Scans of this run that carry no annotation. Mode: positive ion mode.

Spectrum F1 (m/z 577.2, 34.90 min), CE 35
325.2:999
275.2:96
558.5:76
559.3:75
294.2:42
365.3:35
396.2:28

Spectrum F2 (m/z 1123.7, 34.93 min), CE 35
1065.6:999
1105.7:231
994.6:81
1037.6:42
1095.7:35
1066.7:33
863.6:23

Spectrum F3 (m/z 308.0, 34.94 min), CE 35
280.0:999
244.0:867
265.9:513
202.0:283
245.1:114
174.9:98
209.2:90
208.1:82
287.1:67
238.0:38
180.0:37
223.0:21

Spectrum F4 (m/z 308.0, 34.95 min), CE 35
280.0:999
244.1:903
265.9:521
202.0:300
245.1:130
209.2:104
175.0:82
208.1:80
238.0:42
287.1:40
180.2:29
223.1:21
216.0:21

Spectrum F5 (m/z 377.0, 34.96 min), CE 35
309.0:999
308.0:331

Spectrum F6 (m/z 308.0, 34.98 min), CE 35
280.0:999
244.0:894
265.9:538
202.1:292
245.1:136
209.2:101
175.1:92
208.1:84
287.2:39
238.0:32
180.1:32
223.0:24
216.0:22

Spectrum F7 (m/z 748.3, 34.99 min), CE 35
417.2:999
609.1:184
329.9:118
702.1:117
730.4:100
736.4:71
209.2:68
312.0:68
581.2:68
385.1:62
673.2:58
721.0:54
607.3:45
357.2:44

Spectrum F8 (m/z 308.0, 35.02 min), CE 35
280.0:999
244.1:889
266.0:486
202.0:270
245.1:127
175.0:88
209.1:85
208.1:73
180.1:31
238.0:29
216.1:23

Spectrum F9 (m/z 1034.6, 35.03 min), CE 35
1016.5:999
416.4:65
902.5:57
398.5:44
578.4:42
872.6:21

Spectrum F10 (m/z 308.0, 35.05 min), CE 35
280.0:999
244.0:898
266.0:512
202.0:286
245.1:119
209.1:99
175.1:94
208.1:84
238.0:36
180.1:28
216.1:26
223.1:23

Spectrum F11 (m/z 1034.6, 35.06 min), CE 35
1016.5:999
416.4:59
902.6:59
398.5:42
578.4:42
1017.6:25

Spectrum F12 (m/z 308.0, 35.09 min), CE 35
280.0:999
244.1:871
266.0:518
202.0:269
245.1:125
209.1:93
175.1:81
208.1:78
238.0:29
180.2:27
223.0:23
216.1:20

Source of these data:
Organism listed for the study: Hevea brasiliensis
Acquired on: LTQ-FT (Thermo Fisher Scientific)
Sample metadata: organism: Hevea brasiliensis; tissue: leaf; isolate: KDRI2022_MSR1_SSP002
Data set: Hevea brasiliensis leaf metabolite analysis
Accession: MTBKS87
